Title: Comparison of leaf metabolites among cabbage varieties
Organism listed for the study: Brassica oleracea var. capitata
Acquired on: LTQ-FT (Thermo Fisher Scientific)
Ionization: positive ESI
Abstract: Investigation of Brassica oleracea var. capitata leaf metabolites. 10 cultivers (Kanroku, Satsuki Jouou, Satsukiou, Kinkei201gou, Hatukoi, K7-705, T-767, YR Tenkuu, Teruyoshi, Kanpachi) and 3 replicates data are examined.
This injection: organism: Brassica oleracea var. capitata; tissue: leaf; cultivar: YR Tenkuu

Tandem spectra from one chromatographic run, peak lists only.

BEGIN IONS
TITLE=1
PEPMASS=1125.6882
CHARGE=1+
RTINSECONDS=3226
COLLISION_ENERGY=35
995.566 65
996.605 63
1038.622 33
1039.602 39
1066.580 845
1067.596 999
1096.655 32
1097.755 46
1106.710 149
1107.665 274
END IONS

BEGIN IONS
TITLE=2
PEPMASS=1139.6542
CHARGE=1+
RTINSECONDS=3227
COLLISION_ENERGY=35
1010.621 36
1081.584 999
1121.609 369
END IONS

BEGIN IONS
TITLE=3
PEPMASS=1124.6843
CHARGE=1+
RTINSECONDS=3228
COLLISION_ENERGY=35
994.586 64
995.598 61
1037.653 31
1038.706 39
1065.682 786
1066.649 999
1096.723 33
1105.668 167
1106.661 259
END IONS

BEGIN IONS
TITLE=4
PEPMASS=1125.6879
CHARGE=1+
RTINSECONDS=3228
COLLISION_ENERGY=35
995.630 52
996.661 81
1038.690 30
1039.632 50
1066.088 164
1066.811 847
1067.663 999
1097.661 43
1106.606 190
1107.667 300
END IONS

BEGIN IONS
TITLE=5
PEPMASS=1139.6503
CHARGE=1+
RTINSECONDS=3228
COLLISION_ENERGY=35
1010.496 36
1053.641 36
1081.536 999
1121.599 392
END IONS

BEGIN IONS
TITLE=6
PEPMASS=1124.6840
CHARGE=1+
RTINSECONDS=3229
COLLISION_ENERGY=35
994.661 43
995.659 58
1038.721 40
1065.643 676
1066.609 999
1096.668 42
1105.648 142
1106.660 263
END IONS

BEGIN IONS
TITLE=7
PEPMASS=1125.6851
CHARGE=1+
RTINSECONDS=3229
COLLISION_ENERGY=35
995.645 63
996.635 44
1038.695 31
1066.590 999
1067.625 699
1096.549 37
1097.653 32
1106.586 226
1107.615 196
END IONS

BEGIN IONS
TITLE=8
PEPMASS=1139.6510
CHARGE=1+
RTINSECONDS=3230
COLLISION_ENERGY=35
1010.464 51
1081.532 999
1111.717 38
1121.582 376
END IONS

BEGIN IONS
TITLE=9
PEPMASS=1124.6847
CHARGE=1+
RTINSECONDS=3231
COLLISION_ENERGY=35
994.606 55
995.597 60
1038.702 30
1065.648 665
1066.623 999
1096.639 31
1105.656 147
1106.603 246
END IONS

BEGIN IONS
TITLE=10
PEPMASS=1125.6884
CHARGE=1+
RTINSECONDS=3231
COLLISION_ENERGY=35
995.639 67
996.637 51
1038.557 33
1066.593 999
1067.625 662
1096.561 38
1106.578 232
1107.601 190
END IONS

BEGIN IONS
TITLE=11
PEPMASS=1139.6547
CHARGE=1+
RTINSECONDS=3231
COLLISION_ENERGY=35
1010.526 37
1081.555 999
1121.587 390
END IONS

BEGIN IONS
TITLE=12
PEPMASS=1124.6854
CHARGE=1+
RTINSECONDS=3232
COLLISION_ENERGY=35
994.564 58
995.677 62
1038.618 38
1065.615 762
1066.593 999
1096.573 43
1105.595 171
1106.621 252
END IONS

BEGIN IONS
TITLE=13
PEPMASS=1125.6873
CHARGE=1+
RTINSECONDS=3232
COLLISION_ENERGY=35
995.633 70
996.581 65
1038.666 34
1039.653 34
1066.630 912
1067.643 999
1096.568 30
1097.620 44
1106.657 189
1107.658 266
END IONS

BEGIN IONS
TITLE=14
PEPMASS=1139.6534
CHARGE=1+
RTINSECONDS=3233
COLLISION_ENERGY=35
1010.505 44
1053.615 30
1081.575 999
1121.616 409
END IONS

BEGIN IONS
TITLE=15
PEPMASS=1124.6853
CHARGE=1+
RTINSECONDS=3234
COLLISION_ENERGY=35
994.593 51
995.604 67
1038.714 36
1065.693 683
1066.638 999
1096.683 39
1105.667 129
1106.633 271
END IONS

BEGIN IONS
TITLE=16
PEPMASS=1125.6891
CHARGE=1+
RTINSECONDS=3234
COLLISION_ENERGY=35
995.684 70
996.633 34
1038.632 31
1066.579 999
1067.622 562
1096.684 31
1106.656 229
1107.640 154
END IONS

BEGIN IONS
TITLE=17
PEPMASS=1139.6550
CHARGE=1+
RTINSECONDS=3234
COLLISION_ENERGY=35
1010.519 43
1053.532 32
1081.574 999
1121.559 420
END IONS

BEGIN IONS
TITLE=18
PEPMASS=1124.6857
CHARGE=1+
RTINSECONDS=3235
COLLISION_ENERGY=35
994.637 63
995.636 64
1038.638 45
1065.635 755
1066.612 999
1096.707 36
1105.654 174
1106.660 241
END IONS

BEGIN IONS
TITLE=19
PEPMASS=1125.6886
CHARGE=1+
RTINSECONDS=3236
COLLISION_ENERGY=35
995.650 63
996.640 70
1039.633 32
1066.577 861
1067.612 999
1097.615 36
1106.637 176
1107.645 244
END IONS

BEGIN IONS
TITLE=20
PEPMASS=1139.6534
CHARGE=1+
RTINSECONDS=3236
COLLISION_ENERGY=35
1010.559 37
1053.614 32
1081.013 70
1081.630 999
1111.681 33
1121.633 402
END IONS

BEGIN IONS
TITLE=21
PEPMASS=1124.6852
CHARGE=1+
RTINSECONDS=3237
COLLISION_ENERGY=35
994.621 80
995.669 73
1037.568 33
1038.561 44
1065.665 979
1066.609 999
1095.615 38
1096.694 37
1105.698 239
1106.664 265
END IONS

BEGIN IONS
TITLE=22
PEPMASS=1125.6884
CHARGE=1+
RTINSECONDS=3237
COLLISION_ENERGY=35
995.630 63
996.564 62
1038.638 39
1039.634 35
1066.062 178
1066.716 999
1067.638 967
1096.689 44
1097.712 32
1106.631 259
1107.669 249
END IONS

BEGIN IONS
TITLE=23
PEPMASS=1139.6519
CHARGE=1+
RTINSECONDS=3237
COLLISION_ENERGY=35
1010.616 33
1053.550 38
1081.593 999
1121.617 375
END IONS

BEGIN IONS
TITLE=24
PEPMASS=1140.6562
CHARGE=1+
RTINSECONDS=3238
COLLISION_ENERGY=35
1010.641 39
1011.492 39
1054.693 34
1081.565 955
1082.605 999
1111.651 31
1112.644 30
1121.593 380
1122.626 417
END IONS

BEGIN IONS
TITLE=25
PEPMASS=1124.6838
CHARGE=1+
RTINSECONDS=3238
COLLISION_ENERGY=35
994.542 52
995.571 77
1038.620 34
1065.638 605
1066.590 999
1096.619 38
1105.650 143
1106.618 248
END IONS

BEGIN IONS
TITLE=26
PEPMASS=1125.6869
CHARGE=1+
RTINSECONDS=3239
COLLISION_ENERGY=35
995.725 66
996.632 43
1038.573 40
1039.588 35
1066.076 192
1066.755 999
1067.657 607
1096.615 36
1106.628 240
1107.654 180
END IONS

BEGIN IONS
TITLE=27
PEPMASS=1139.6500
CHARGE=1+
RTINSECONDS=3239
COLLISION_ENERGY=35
1010.675 38
1053.778 33
1081.520 999
1121.549 361
END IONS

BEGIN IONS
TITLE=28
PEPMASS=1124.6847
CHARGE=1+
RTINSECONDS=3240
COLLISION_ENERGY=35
994.593 69
995.692 70
1037.578 37
1038.665 38
1065.646 960
1066.613 999
1095.639 33
1096.639 32
1105.673 232
1106.646 285
END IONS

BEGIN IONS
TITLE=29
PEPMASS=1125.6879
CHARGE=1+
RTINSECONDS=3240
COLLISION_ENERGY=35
995.700 54
996.631 65
1038.618 40
1039.688 40
1066.616 906
1067.606 999
1096.711 36
1097.795 37
1106.614 195
1107.665 261
END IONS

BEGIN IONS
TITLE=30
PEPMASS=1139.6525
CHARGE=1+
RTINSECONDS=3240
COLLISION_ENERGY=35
1010.625 48
1080.938 107
1081.580 999
1121.604 430
END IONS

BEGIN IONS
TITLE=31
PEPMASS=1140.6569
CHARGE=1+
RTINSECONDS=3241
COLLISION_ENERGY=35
1010.586 41
1011.554 34
1054.605 38
1081.622 894
1082.635 999
1121.650 331
1122.636 392
END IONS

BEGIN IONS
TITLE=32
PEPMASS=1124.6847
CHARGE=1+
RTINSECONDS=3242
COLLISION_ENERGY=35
994.578 74
995.622 72
1037.623 39
1038.663 41
1065.683 986
1066.637 999
1095.665 43
1096.668 36
1105.700 221
1106.648 248
END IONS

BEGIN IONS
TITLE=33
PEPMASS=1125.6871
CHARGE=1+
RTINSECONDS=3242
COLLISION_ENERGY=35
995.563 50
996.699 75
1038.539 30
1039.628 35
1066.571 578
1067.617 999
1097.698 31
1106.613 116
1107.606 254
END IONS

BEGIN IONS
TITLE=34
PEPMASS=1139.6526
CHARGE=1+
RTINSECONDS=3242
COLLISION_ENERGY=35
1010.552 60
1053.692 35
1081.035 110
1081.648 999
1111.664 39
1121.623 421
END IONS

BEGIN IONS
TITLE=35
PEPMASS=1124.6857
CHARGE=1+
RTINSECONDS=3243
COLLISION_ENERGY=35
994.544 54
995.553 75
1038.694 35
1065.681 816
1066.636 999
1096.686 44
1105.681 167
1106.662 248
END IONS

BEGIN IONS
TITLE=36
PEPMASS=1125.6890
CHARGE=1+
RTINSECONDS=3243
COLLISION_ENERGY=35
995.784 66
996.728 47
1038.705 33
1039.591 35
1065.954 121
1066.688 999
1067.633 989
1096.621 45
1097.794 37
1106.706 242
1107.761 277
END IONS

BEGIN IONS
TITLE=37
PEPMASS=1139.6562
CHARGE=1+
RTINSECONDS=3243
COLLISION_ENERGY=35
1010.558 41
1053.562 34
1081.564 999
1111.575 35
1121.567 383
END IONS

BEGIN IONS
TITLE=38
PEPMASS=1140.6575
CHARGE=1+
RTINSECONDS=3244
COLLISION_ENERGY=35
1010.544 48
1011.668 38
1081.669 999
1082.622 873
1121.654 390
1122.643 374
END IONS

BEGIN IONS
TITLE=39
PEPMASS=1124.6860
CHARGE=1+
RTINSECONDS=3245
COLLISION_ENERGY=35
994.585 65
995.597 68
1038.671 37
1065.661 903
1066.648 999
1095.680 34
1105.673 191
1106.673 258
END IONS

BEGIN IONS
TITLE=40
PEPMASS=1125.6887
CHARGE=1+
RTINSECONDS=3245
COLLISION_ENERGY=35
995.647 63
996.635 86
1038.594 30
1039.547 44
1066.062 156
1066.821 796
1067.672 999
1096.793 32
1097.683 37
1106.833 162
1107.701 285
END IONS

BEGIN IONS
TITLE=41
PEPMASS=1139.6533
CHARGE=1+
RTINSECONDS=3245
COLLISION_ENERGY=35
1010.489 44
1053.644 37
1081.535 999
1121.569 403
END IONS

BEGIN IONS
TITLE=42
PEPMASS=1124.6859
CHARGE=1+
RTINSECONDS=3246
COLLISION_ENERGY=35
994.694 33
995.613 70
1038.617 32
1065.646 458
1066.604 999
1096.652 42
1105.712 117
1106.664 230
END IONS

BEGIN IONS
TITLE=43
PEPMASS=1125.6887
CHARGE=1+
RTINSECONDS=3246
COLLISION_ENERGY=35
995.598 45
996.589 63
1065.796 39
1066.669 417
1067.616 999
1097.637 33
1106.667 92
1107.663 274
END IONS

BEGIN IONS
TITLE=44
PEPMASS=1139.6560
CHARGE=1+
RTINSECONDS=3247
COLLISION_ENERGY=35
1010.583 41
1081.570 999
1111.707 30
1121.580 400
END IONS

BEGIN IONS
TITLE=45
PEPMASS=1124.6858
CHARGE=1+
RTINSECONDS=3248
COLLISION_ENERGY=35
994.634 41
995.696 65
1038.668 35
1065.656 416
1066.622 999
1096.725 39
1105.654 80
1106.622 254
END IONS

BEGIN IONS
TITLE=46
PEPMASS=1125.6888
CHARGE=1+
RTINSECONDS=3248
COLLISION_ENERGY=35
995.669 59
996.689 67
1038.611 44
1066.580 999
1067.606 893
1096.641 45
1097.706 33
1106.587 213
1107.642 254
END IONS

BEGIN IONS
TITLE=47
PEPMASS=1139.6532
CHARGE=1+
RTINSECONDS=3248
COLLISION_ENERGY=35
1010.541 37
1081.575 999
1121.592 372
END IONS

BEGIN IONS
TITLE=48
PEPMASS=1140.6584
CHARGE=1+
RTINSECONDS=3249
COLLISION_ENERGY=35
1011.532 38
1081.541 638
1082.584 999
1121.553 254
1122.552 403
END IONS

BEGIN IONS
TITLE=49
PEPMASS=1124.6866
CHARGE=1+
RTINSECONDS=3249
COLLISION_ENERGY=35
995.577 69
1038.689 39
1065.645 404
1066.622 999
1096.641 40
1105.765 107
1106.676 235
END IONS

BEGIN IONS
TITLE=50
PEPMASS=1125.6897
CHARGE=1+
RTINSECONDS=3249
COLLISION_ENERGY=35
995.679 62
1066.642 999
1067.620 431
1096.665 34
1106.656 231
1107.655 122
END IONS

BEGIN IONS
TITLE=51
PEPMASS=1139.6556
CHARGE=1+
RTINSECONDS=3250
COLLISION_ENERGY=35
1010.563 46
1053.570 33
1081.546 999
1111.543 33
1121.592 381
END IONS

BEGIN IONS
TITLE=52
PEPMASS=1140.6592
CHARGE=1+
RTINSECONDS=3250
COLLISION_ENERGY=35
1010.625 45
1011.667 32
1081.606 930
1082.611 999
1121.617 319
1122.592 418
END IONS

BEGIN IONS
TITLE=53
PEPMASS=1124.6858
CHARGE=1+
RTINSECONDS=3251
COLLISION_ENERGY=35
994.552 35
995.604 77
1038.667 39
1065.575 339
1066.606 999
1096.581 40
1105.774 86
1106.659 228
END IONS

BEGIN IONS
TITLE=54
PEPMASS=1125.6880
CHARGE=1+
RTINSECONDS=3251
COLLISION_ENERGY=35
995.594 79
996.577 59
1038.690 35
1066.577 989
1067.608 999
1096.596 43
1097.795 39
1106.649 206
1107.690 246
END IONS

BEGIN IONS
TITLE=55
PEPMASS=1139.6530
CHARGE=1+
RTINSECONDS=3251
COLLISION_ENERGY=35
1010.420 36
1081.557 999
1121.601 392
END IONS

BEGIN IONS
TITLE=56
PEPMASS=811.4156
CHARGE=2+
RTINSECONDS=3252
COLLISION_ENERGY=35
666.544 106
679.934 260
680.587 396
722.725 133
736.665 999
737.474 304
787.888 88
788.539 208
793.458 123
1066.377 82
1164.517 134
1165.587 201
1166.497 73
1222.581 82
END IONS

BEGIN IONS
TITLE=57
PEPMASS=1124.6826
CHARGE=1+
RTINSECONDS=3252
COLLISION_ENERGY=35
994.552 73
995.618 71
1037.718 34
1038.711 33
1065.649 995
1066.646 999
1095.666 39
1096.631 38
1105.654 242
1106.649 257
END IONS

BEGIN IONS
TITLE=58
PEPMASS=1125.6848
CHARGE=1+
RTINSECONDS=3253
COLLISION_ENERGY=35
995.622 60
996.623 57
1039.640 32
1066.555 805
1067.594 999
1097.564 35
1106.600 183
1107.647 274
END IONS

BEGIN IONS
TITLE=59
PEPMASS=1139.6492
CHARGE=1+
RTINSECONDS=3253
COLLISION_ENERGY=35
1010.597 42
1081.526 999
1121.552 381
END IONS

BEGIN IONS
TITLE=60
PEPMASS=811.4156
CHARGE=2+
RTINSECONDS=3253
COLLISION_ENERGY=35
666.129 118
680.165 410
681.078 125
722.791 132
727.995 55
736.691 999
737.441 232
788.258 181
789.013 82
1065.441 60
1066.545 63
1164.534 101
1165.553 153
1222.600 65
END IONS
